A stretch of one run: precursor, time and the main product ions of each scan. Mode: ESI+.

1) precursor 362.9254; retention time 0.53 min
strong (>30%): 97.028 127.035 145.050 85.025 347.101 297.047 101.117 152.020 120.080 86.029 160.042 163.056 305.087 146.052 203.050 115.035 294.999 164.068 128.109 128.043 130.069 99.041 174.020 124.102 165.057 245.064 100.043 359.215 284.983 351.157 303.129 91.038 320.908 204.070 176.011 203.102

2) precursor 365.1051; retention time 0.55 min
strong (>30%): 365.105
medium (5-30%): 134.059 113.999 347.092 137.004 323.825 138.029 286.946 187.017 135.066 86.007 97.012 109.028 321.932 166.099 193.060 160.047 99.030 104.994 165.066 201.037 184.071 191.241 177.934 222.026 189.100 214.960 231.939 274.033 173.070 275.988 134.019 135.029 305.109 341.260
weak (<5%): 206.137

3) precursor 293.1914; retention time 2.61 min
strong (>30%): 145.051 102.091 202.109 84.082
medium (5-30%): 123.115 99.045 203.107 81.911 95.057 184.166 124.122 224.969 229.117 108.047 81.069 132.967 184.096 146.048 161.068 201.046 208.987 204.112 124.089 162.079 230.120 121.100 103.094 150.093 69.925 228.127 165.907 233.981 277.145 238.911 113.961 272.916

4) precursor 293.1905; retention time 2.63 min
strong (>30%): 102.091 145.049 202.109 123.114
medium (5-30%): 81.069 203.107 99.044 184.099 204.113 70.039 93.073 85.084 95.085 114.088 100.051 219.940 200.114 101.019 107.084 201.918 82.073 147.059 215.074 103.096 194.081 228.123 126.050 94.073 146.051 124.082 128.104 205.946 124.122 258.981 193.140 284.196

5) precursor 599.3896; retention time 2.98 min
strong (>30%): 599.388 102.090 385.267 123.115 216.120
medium (5-30%): 116.072 291.005 298.206 202.102 147.081 128.108 72.931 220.061 365.068 173.130 124.118 411.278 145.048 242.127 292.169 149.040 198.136 277.139 120.083 345.042 425.689 324.212 404.857 532.607 244.086 246.133 324.112 244.134 521.277 79.054 155.082

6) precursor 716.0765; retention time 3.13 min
strong (>30%): 629.327 129.102 698.353 258.145 500.281 147.111 173.132 630.327 688.367 86.096 337.116 276.152 466.151 375.223 187.143 473.293 240.135 356.225 472.286 257.164 268.090 309.117 376.227 401.230 387.197 102.059 686.342 358.672 413.198 201.124 328.109 226.087
medium (5-30%): 136.077 198.091 231.097 631.388

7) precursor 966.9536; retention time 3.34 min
strong (>30%): 540.267 326.172 310.176 344.181 213.087 542.244 560.252 473.223 231.097 243.136 298.175 966.955 455.210 312.157 524.231 330.165 655.333 203.102 327.174 673.343 183.148 413.202 541.273 215.141 637.319 439.217 308.161 525.237 147.114
medium (5-30%): 86.098 129.103 740.380 760.376 526.287 173.128 311.181

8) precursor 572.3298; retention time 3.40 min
strong (>30%): 183.150 211.145 110.070
medium (5-30%): 365.206 282.182 184.152 252.109 308.186 519.265 334.182 205.119 478.305 456.276 155.090 365.708 520.271 237.135 379.173 474.246 342.209 405.222 265.136 169.100 250.157 207.087 169.135 308.692 413.730 448.232 414.229 415.249 420.235 262.091 361.167 456.771 325.189

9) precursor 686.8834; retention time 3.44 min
strong (>30%): 230.114 119.081 211.143
medium (5-30%): 365.204 183.148 379.177 195.080 282.181 308.183 202.121 298.187 415.262 379.230 310.188 318.198 440.728 587.393 604.339 574.725 186.972 433.683 414.242 519.271 286.008 508.804 307.667 571.608 127.054 412.258 490.203 110.069 381.020 413.720 428.899 269.173 533.291

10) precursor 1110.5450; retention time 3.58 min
strong (>30%): 286.176
medium (5-30%): 183.152 211.145 287.182 189.124 184.152 191.119 212.146 449.194 204.096 110.071 186.078 302.131 385.244 1037.018 405.885 348.187 1010.243 458.238 149.023 158.145 1040.029
weak (<5%): 568.262 161.096 348.143 1039.721 169.143 213.142 280.791 582.769 700.833 883.061 1083.280 120.076 102.053 235.111

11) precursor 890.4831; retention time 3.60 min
strong (>30%): 286.177 211.143 183.149 120.081 189.124
medium (5-30%): 348.155 129.101 191.119 240.137 499.373 549.801 824.920 667.814 560.767 347.135 749.338 755.653 285.135 708.267 816.901 385.245 532.314 219.110 252.142 452.795 620.453 692.820 104.067 282.138 465.248 103.070 357.049 358.192 576.132 579.366 168.069

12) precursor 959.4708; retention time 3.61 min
strong (>30%): 286.176
medium (5-30%): 211.143 183.149 287.180 189.124 385.244 858.404 184.151
weak (<5%): 86.096

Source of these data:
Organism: Homo sapiens
Instrument: maXis
Method: RPLC positive mode, maXis impact HD
Material: breast milk
Dataset: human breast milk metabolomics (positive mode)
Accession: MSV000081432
